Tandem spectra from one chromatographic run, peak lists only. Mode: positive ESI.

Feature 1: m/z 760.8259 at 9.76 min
158.9652/21,177.0688/5,200.9555/20,216.9237/47,218.9205/22,226.9062/6,226.9508/100,270.9807/6,294.9424/14,352.8886/11,354.8935/9,362.9254/10,420.8757/9,422.8475/5,556.4236/6,689.4958/5,691.4745/5,691.5259/8

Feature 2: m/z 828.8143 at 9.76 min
158.9618/23,200.9512/12,216.9233/45,218.9179/15,226.8919/6,226.9523/100,270.9752/5,286.0620/5,294.9256/5,336.9242/8,352.8800/12,352.8968/11,354.8928/10,362.8562/5,420.8787/17,430.9091/9,488.8863/7,691.5381/10

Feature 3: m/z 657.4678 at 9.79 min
123.0287/5,158.9654/9,200.9551/12,216.9184/8,218.9157/9,226.9569/17,315.0049/7,589.2907/5,589.3636/11,589.4826/100,590.4899/24,591.5109/9

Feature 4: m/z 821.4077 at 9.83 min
158.9245/2,158.9602/11,200.9568/2,216.9240/5,226.9215/3,226.9515/17,243.9389/2,685.4328/100,686.3519/8,686.4324/48,687.4356/11

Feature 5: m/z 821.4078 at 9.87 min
153.1246/6,158.9673/26,200.9531/32,216.9260/31,226.9549/58,243.9336/6,336.9339/6,342.7749/6,362.9240/10,420.8534/6,430.9234/7,611.6991/6,615.5037/7,685.2807/8,685.4343/100,686.4284/55,687.4380/16,753.5144/8

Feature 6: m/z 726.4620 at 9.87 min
589.4758/4,685.4332/100,686.4355/44,687.4405/11

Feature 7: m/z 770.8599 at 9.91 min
158.9370/3,158.9642/18,200.9511/3,226.8884/4,226.9525/100,227.9626/2,228.9592/2,294.9440/12,362.9171/12,363.9074/2,430.9100/7,498.8951/4

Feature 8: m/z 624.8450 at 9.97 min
158.9663/15,200.9539/9,216.9209/31,218.9200/12,226.9542/47,340.3468/9,352.9013/7,413.9715/8,415.9678/6,475.9933/6,477.9884/7,540.0028/24,558.0200/11,621.8535/6,621.9294/9,622.0264/100,622.6956/8,623.0246/28

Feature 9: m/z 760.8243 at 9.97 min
101.0766/5,158.9652/27,184.0739/7,200.9504/30,216.9251/52,218.9191/11,226.9511/100,227.9557/5,284.9124/7,294.8888/6,352.8594/6,352.8966/20,354.8913/5,362.9261/6,420.8904/7,421.8872/5,689.5269/5,757.5649/5

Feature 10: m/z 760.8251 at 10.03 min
158.9375/6,158.9630/30,184.0807/11,200.9521/15,216.9222/51,218.8853/4,218.9179/12,226.9513/100,294.9398/8,336.9264/8,352.8859/21,353.9082/4,354.8919/4,362.9179/19,420.8743/6,421.8803/5,691.4846/5,691.5297/8

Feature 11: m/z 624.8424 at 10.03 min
158.9646/13,200.9534/16,216.9233/34,218.9201/6,226.9512/34,227.9528/6,311.2892/4,333.9489/4,354.9410/4,455.9912/5,475.9894/4,477.9581/4,540.0068/11,621.6884/4,621.9261/5,622.0284/100,622.5292/4,623.0228/20

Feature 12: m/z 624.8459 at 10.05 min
158.9626/30,200.9505/18,216.9261/41,218.9169/22,226.9491/44,289.9397/6,393.9588/8,415.9714/7,455.9922/8,477.9861/10,540.0026/20,557.9876/8,558.0236/7,621.6810/6,621.9183/10,622.0266/100,622.4916/7,623.0240/25

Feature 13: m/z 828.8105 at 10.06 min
158.9631/18,200.9440/18,216.9225/39,218.9182/13,226.9491/100,270.9796/6,284.9116/7,285.9863/5,294.9291/7,352.8373/7,352.8965/22,362.9276/15,420.8759/12,421.8925/6,422.8885/6,430.9049/6,488.8659/8,825.5895/5

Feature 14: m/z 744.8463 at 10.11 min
107.9721/4,135.0056/6,158.9691/8,200.9539/100,201.9527/4,226.9523/38,244.9726/4,270.9784/13,295.9321/3,336.9301/21,362.8924/4,362.9260/6,404.9004/8,404.9347/5,424.8375/3,430.9305/4,432.9133/4,740.4831/3

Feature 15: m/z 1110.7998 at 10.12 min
158.9625/20,200.9540/6,216.9270/5,226.9524/100,227.9625/9,294.9375/7,352.8929/6,362.9222/60,404.8869/6,430.9139/72,498.7744/6,498.8893/22,566.8500/25,566.8844/23,634.8686/19,686.4349/8,702.8664/19,770.8527/10

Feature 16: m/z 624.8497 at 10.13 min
158.9677/15,200.9528/7,216.9254/20,218.9012/5,218.9239/9,226.9494/27,393.9221/4,393.9817/5,475.9948/4,477.9687/4,539.9898/10,558.0204/9,582.4564/5,621.6267/4,621.6656/4,622.0308/100,622.9904/10,623.0322/12

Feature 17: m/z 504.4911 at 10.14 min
162.0588/15,175.0393/10,214.2534/38,226.9545/15,268.3007/54,269.3135/11,300.9820/11,437.2025/16,501.3257/10,504.4878/100

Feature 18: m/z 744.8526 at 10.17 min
129.9877/3,135.0022/5,158.9634/8,200.9524/100,201.9467/3,216.9245/4,218.9151/3,226.9514/30,243.9420/4,268.9457/12,269.9945/4,270.9245/3,270.9774/8,336.9273/27,338.0146/4,404.8660/4,404.9131/10,472.8927/4

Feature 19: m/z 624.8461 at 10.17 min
158.9634/27,169.1073/5,200.9534/11,216.9232/27,218.9163/7,226.9535/38,269.9417/7,455.9861/7,475.9549/5,475.9970/7,477.9826/14,539.9694/14,540.0140/23,558.0114/9,621.4978/5,621.8822/6,622.0306/100,623.0325/33

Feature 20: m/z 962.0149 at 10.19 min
158.9653/4,216.9252/4,226.9501/16,352.8926/6,362.9304/2,420.8837/5,430.9170/3,472.8998/3,481.5063/100,482.4164/2,482.5072/32,483.5237/6

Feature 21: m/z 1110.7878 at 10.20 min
158.9655/34,200.9516/11,226.9526/100,228.9629/8,294.9143/7,294.9412/20,326.9025/7,362.9245/53,430.9083/70,431.9038/14,472.8968/7,498.9004/28,566.9056/22,608.8782/7,634.8799/16,635.8824/7,702.8387/7,702.8804/10

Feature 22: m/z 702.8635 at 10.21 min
158.9666/27,226.9520/100,227.9592/5,294.9440/7,362.9233/11,430.9192/4

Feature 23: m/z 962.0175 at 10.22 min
158.9369/4,158.9644/13,176.0652/5,200.9540/8,216.9243/14,226.9488/46,294.9348/5,336.9216/5,352.8939/16,362.9267/9,420.8821/13,430.9131/9,472.9019/5,481.4246/7,481.5021/100,482.5144/54,483.5125/7,488.8723/3

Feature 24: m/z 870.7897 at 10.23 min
158.9678/16,200.9485/9,216.9296/11,226.9525/100,294.9309/15,310.9309/5,326.9026/9,336.9246/6,337.1181/5,352.8972/5,362.9288/24,390.3213/5,419.3493/6,422.9074/4,430.9176/12,447.8901/4,511.9689/5,529.4825/5

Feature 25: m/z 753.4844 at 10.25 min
158.9628/15,200.9581/16,216.9267/15,226.9514/27,273.1653/5,326.8986/6,336.9344/5,503.3268/5,615.4930/7,617.2960/5,617.4373/13,617.5087/100,618.5143/35,619.5020/6,685.4393/11,751.5215/6,751.6144/5

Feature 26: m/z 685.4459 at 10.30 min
125.0733/4,154.9609/5,158.9674/13,200.9451/7,216.9199/10,218.9245/5,226.9526/23,359.0297/5,617.3917/8,617.5092/49,618.4188/6,618.5131/22,619.5155/5,685.4370/100

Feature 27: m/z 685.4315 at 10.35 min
135.0021/5,158.9699/13,200.9586/6,216.9206/6,226.9230/5,226.9527/27,227.9484/6,252.8872/5,354.8825/5,420.8821/4,478.9337/5,617.3992/11,617.5164/63,618.4877/18,619.5013/5,647.4987/4,669.4324/5,685.4365/100

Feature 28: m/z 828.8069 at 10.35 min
158.9620/30,159.9698/9,175.0290/9,200.9569/10,216.8921/12,216.9234/52,218.9239/20,226.9501/100,227.0938/9,294.9227/9,352.8992/15,354.8925/10,362.9195/10,420.8866/27,422.8600/11,472.9002/8,490.8483/7,591.4797/7

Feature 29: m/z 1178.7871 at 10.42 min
158.9655/24,216.9219/10,218.9206/6,226.9529/100,270.9654/13,294.9397/10,362.9265/36,430.9146/43,498.9028/38,566.8821/37,617.5212/7,634.8604/16,635.8797/8,636.8735/7,702.8500/16,770.7759/8,770.8613/14,838.8640/8

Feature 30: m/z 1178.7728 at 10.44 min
158.9625/13,218.9140/7,226.9533/100,294.8873/6,294.9276/10,362.9246/36,422.8755/7,430.7968/7,430.9144/62,431.8984/7,498.9051/24,499.8974/6,566.8663/30,567.8953/7,634.8786/12,702.8744/19,770.8449/17,838.8134/9

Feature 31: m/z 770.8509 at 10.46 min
158.9638/18,200.9517/3,226.9520/100,227.9406/3,228.9597/5,294.9408/6,362.9242/16,430.9150/7

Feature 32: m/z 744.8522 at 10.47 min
134.9994/7,140.0682/4,158.9594/6,184.0773/3,200.9518/100,226.9489/18,243.9366/3,268.9331/3,269.9909/5,270.9764/16,336.9198/17,404.9077/5,406.9082/3,439.9437/3,474.9249/3,512.9316/3,605.5296/3,617.5288/3

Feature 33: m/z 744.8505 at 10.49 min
135.0025/10,158.9597/5,200.9523/100,201.9503/4,226.9515/42,242.9384/3,244.9669/3,264.9199/3,268.9420/4,269.9916/3,270.9761/15,308.0138/3,325.1937/3,336.9243/22,378.9315/3,404.9135/4,447.8986/3

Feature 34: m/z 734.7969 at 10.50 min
158.9598/21,165.1685/5,200.9485/25,200.9798/5,216.9202/5,226.9506/100,227.9614/4,256.9677/6,258.9607/4,270.9858/5,294.9361/7,297.0014/5,336.9257/5,362.9214/16,430.9191/10,463.1221/6,498.8871/4,732.5192/6

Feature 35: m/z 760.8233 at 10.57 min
134.9987/5,158.9627/14,184.0689/12,200.9520/20,216.9214/59,218.9221/10,226.9523/100,283.9930/4,294.9376/9,295.9307/4,336.9135/5,352.8991/10,353.9154/4,354.8951/7,362.9240/10,420.8825/4,422.8777/6,430.9192/5

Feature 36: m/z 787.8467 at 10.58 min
158.9676/25,184.0751/9,200.9550/19,226.8949/8,226.9498/100,243.9312/18,244.9843/10,294.9247/9,310.9295/15,311.9276/13,312.0322/7,362.9037/8,362.9326/19,378.9001/10,430.9167/9,498.9009/10,514.9219/7,516.9196/8

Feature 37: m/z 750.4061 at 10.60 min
158.9697/4,226.9536/19,243.9489/3,270.9740/5,352.9096/3,430.8959/2,653.3077/3,693.3284/3,695.3116/2,709.3774/100,710.2617/4,710.3821/50,711.2052/3,711.3776/54,712.3389/8,712.3865/20,713.3788/4,750.4139/5

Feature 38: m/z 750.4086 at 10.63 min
135.0048/4,158.9623/9,200.9534/5,216.9259/7,226.9567/15,270.9784/4,336.9254/3,411.1967/4,709.1714/4,709.2631/7,709.3758/100,709.4778/4,710.3818/57,711.2297/3,711.3758/60,712.3226/10,712.3793/17,750.4048/8

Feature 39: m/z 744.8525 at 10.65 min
135.0074/7,158.9675/9,200.9546/91,226.9502/65,268.9271/7,268.9631/9,269.9966/10,270.9800/22,294.9313/10,336.9267/100,337.9246/9,362.9332/9,404.8695/9,404.9155/34,406.9390/7,472.8846/15,540.9058/6,742.6885/8

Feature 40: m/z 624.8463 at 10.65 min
158.9673/17,200.9161/6,200.9427/11,216.8901/5,216.9200/16,218.9206/9,226.9468/32,331.9514/5,354.8934/5,413.9672/5,477.9529/5,477.9922/4,540.0003/20,587.4047/4,621.8783/7,621.9280/13,622.0288/100,623.0334/23

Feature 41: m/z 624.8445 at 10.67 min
158.9635/20,200.9551/20,216.8864/5,216.9264/28,218.9213/8,226.9501/69,311.2899/8,352.8951/5,393.9762/6,455.9883/7,475.9689/6,539.9478/7,539.9933/23,557.9857/8,558.0386/6,621.9318/11,622.0237/100,623.0296/23

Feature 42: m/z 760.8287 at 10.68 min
158.9643/20,184.0630/5,200.9549/21,216.9221/43,218.9242/12,226.9512/100,244.9716/5,284.9065/6,286.9059/5,294.9276/6,336.9278/6,337.9333/5,352.8895/10,354.8998/6,362.9228/10,373.1964/5,420.8702/5,430.9131/6

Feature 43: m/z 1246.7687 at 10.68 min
158.9653/19,226.9055/9,226.9527/100,270.9713/9,294.9391/17,362.8942/8,362.9282/36,420.8947/10,430.8577/13,430.9110/76,447.8998/10,498.8970/35,566.8798/35,634.8753/23,702.8171/18,702.8739/23,770.8611/18,906.7953/11

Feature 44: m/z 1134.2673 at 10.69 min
158.9623/9,200.9555/6,226.9523/100,239.0869/6,241.0902/8,284.9032/7,327.0130/6,336.9256/10,362.9225/16,420.8666/7,430.9046/26,540.8855/8,566.8755/7,583.9050/8,634.8674/8,676.8547/11,906.7707/7,1134.2700/82

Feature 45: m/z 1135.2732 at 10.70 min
158.9629/11,226.9520/76,228.9565/8,239.0932/8,241.0937/8,270.9776/13,294.9259/11,336.9261/15,362.9367/28,430.9101/23,474.9466/8,488.8660/9,498.9041/9,540.8871/10,556.8652/9,624.8489/11,1133.1501/17,1133.2731/100

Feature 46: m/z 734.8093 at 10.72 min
158.9623/24,176.0646/4,184.0800/5,200.9417/6,226.9497/100,227.9539/3,256.9543/4,256.9866/4,258.9578/5,260.9543/4,294.9416/11,324.9023/5,336.9225/5,362.9138/9,392.8727/4,430.9079/6,453.2702/3,556.8894/3

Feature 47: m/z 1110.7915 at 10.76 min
158.9643/33,226.9512/100,227.9483/7,239.0842/6,270.9793/6,294.9413/20,298.0177/6,299.0627/9,362.9278/87,363.9362/8,430.9107/94,431.9195/7,472.9128/6,498.9048/36,566.8989/32,634.8751/21,702.8547/15,770.8354/22

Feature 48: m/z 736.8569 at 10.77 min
158.9666/23,200.9544/8,226.9528/100,227.9699/5,270.9760/6,294.9344/8,327.0493/4,362.9243/13,363.9414/3,371.0136/3,404.8864/3,430.8779/8,430.9104/12,462.8488/3,540.9039/3,669.5601/3,734.3981/3,734.5944/3

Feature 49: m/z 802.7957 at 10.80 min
135.0092/4,158.9668/23,162.0508/4,200.9521/10,218.9018/3,226.9531/100,256.9458/5,256.9636/6,294.9388/4,327.2262/4,336.9339/4,362.9173/13,363.9448/5,420.8936/4,430.8663/4,430.9183/17,432.9330/3,498.8979/5

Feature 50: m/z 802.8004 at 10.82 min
158.9370/5,158.9625/12,174.9602/6,200.9474/11,226.9518/100,227.9392/5,256.9583/4,265.9667/4,294.9312/9,327.0138/5,336.9315/6,352.8849/6,362.9249/21,379.9201/4,430.8954/12,488.8445/4,498.9113/5,800.4755/4

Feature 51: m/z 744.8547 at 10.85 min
158.9645/14,200.9531/100,216.9203/8,226.9481/40,265.9612/7,268.9451/7,270.9766/33,271.9777/7,336.8723/9,336.9155/58,338.9461/9,362.9285/11,404.9162/40,406.9084/7,430.9089/10,472.8978/7,474.9880/6,742.7217/6

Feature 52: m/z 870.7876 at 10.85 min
158.9639/16,200.9442/8,216.0908/4,226.8979/4,226.9501/100,227.9532/4,270.9754/7,294.9424/14,326.8964/5,362.8515/6,362.9274/17,394.8481/4,394.8752/5,430.8977/15,480.2042/4,498.8946/10,558.8785/5,566.8796/4

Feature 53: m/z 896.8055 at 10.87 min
158.9683/19,200.9538/15,216.9188/14,226.9526/100,227.9539/7,270.9637/6,284.9069/8,294.9302/13,299.1338/6,310.8785/7,336.9280/7,352.9043/22,362.9214/21,420.8504/10,420.8836/18,422.9520/8,430.9118/12,488.8859/7

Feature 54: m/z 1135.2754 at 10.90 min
158.9662/5,167.0559/5,226.9565/36,294.9326/7,362.9280/19,404.9139/5,430.9078/20,472.8850/8,488.8511/7,498.8796/6,498.9068/11,558.8468/7,566.8916/7,634.8708/5,1133.0436/5,1133.1471/12,1133.2697/100,1135.2609/74

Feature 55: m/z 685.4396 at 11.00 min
140.9707/5,158.9690/5,226.9291/8,226.9482/12,276.9494/4,336.9267/6,430.9037/7,540.8951/5,619.5247/7,646.5211/4,685.4376/100

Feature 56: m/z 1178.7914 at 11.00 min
158.9643/10,226.9542/100,227.9547/9,294.9362/8,362.9240/46,430.8558/9,430.9159/97,498.7897/7,498.8836/29,499.9136/7,566.8918/48,567.8705/12,634.8342/21,634.8768/39,702.8611/22,770.8636/18,838.8576/18,906.8167/7

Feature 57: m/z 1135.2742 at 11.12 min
226.9526/33,239.0892/7,270.9674/6,294.9442/5,336.9225/7,352.9077/6,355.0760/8,356.0867/5,362.9232/15,420.8906/7,430.8577/6,430.9200/11,431.0855/5,498.8665/5,498.9077/5,1133.0613/6,1133.2728/100,1135.2775/97

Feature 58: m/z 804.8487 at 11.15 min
158.9601/18,226.8747/5,226.9514/100,227.9530/4,294.9380/10,336.9312/7,362.9292/36,430.8713/11,430.9128/38,464.9068/6,498.8927/7,532.8702/5,566.8810/6,600.9473/4,603.4792/4,634.8802/6,702.8651/9,789.4434/4

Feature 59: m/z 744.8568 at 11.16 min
134.0205/6,135.0045/28,158.9638/27,198.9675/6,200.9516/100,201.9564/8,226.9017/7,226.9517/32,227.9577/8,265.9695/7,268.9449/7,269.9939/11,270.9785/43,294.9425/6,336.8948/11,336.9229/19,362.9301/6,555.3638/6

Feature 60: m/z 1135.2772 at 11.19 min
158.9553/7,167.0673/4,225.0465/5,226.9157/5,226.9553/41,240.0918/5,310.9859/4,336.9285/4,355.0708/5,362.9247/6,420.8982/4,430.9004/14,431.0644/3,431.9132/4,447.8875/6,770.8358/4,1133.2765/95,1135.2803/100

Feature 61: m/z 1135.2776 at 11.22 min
158.9620/12,225.0471/6,226.9010/6,226.9516/41,228.9586/6,239.0916/9,294.9314/7,299.0675/10,357.0654/6,362.9298/12,365.1080/7,429.1016/6,430.9188/18,566.8456/6,566.8792/6,1133.1050/10,1133.2831/60,1135.2825/100

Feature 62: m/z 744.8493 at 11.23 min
135.0040/11,158.9461/10,158.9619/9,200.9540/100,202.9513/5,211.0495/4,226.9527/42,243.9397/7,268.9373/8,270.8984/6,270.9761/45,336.9265/27,336.9852/7,362.9019/5,379.1728/10,387.2950/4,404.9049/11,611.5207/4

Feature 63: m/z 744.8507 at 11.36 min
107.9681/7,134.9989/35,158.9676/9,192.0990/6,200.9556/100,201.0107/6,225.1385/6,226.9522/39,269.9973/7,270.9749/72,334.9782/7,336.9131/17,340.0099/6,404.8684/8,560.4235/6

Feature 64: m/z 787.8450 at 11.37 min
158.9618/18,182.0756/6,184.0787/7,200.9531/6,201.9621/6,226.9496/100,243.9410/22,244.9761/10,270.9802/7,294.9361/13,312.0188/5,312.0452/9,362.9254/11,378.9144/7,379.8873/7,430.9035/7,446.9050/7,530.8495/5

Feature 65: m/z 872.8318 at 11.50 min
158.9627/15,226.8964/5,226.9498/100,227.9520/5,294.9414/10,362.9248/42,404.9048/5,430.9154/35,431.9286/7,498.8485/5,498.8895/13,532.9089/5,566.8893/12,634.8491/5,702.8400/7,702.8790/8,770.8735/5,870.6928/5

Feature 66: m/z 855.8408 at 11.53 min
158.9607/12,176.0644/5,200.9497/7,226.9542/100,227.9621/7,243.9384/19,244.9828/9,294.9397/11,310.9072/6,310.9981/6,311.9216/11,312.0381/9,362.9183/8,379.9240/10,430.9240/9,447.9049/15,498.8984/10,566.8854/7

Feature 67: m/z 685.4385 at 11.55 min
107.9720/5,158.9687/16,175.0268/6,226.9501/20,227.9507/7,294.9280/7,347.1868/5,352.8751/7,521.4193/5,554.9879/5,645.4674/7,683.3949/6,685.4363/100

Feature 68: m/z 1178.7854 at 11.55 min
226.9219/12,226.9527/94,294.9441/16,362.9261/52,430.8075/9,430.8531/13,430.9175/100,431.9226/9,498.8973/52,566.8603/34,566.8944/43,634.8792/33,702.8347/16,702.8715/29,770.8643/20,838.7882/12,838.8420/12,906.8132/11

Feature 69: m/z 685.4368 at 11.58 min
122.9796/6,158.9573/12,197.0771/7,200.9515/6,213.0158/6,226.9528/21,235.0087/6,243.9489/11,281.0067/6,294.9487/7,295.0361/6,297.9394/6,326.9507/6,416.9597/7,431.3477/5,643.9205/6,685.4374/100

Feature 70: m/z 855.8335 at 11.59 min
158.9643/21,174.9553/5,176.0661/6,200.9611/9,226.9527/100,242.9389/5,243.9414/27,244.9839/5,294.9417/7,312.0359/5,321.2423/7,329.2567/8,336.9181/6,362.9164/17,379.9002/10,430.9190/8,447.8915/10,853.7066/5

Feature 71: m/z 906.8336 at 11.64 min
158.9652/9,226.9524/100,227.9530/5,228.9574/3,294.9417/13,362.9262/33,430.9114/27,498.8700/4,498.9043/9,566.8791/2

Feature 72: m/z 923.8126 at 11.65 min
158.9656/13,176.0586/5,200.9527/12,226.9060/6,226.9508/100,270.9792/5,294.9415/11,311.0229/6,362.9276/14,379.9219/10,406.9482/6,430.9141/15,447.9082/18,448.0074/7,515.9149/6,515.9434/6,566.9049/5,583.8868/7

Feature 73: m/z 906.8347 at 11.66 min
158.9649/8,226.9544/100,227.9515/3,294.9413/10,362.9276/37,363.9314/3,430.9160/27,431.9050/2,498.9053/11,566.8828/5,634.8784/3

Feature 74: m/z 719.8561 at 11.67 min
135.0061/12,158.9308/8,158.9680/42,175.0227/6,176.0619/18,200.9494/12,226.9100/11,226.9532/100,243.9439/25,310.9842/7,311.1326/7,311.9289/6,312.0468/8,362.9139/11,362.9469/8,366.0753/6,447.9147/5

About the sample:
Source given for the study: animalia
MS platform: maXis
Preparation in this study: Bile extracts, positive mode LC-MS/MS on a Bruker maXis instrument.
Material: bile
Method: positive mode LC-MS/MS, maXis
Project: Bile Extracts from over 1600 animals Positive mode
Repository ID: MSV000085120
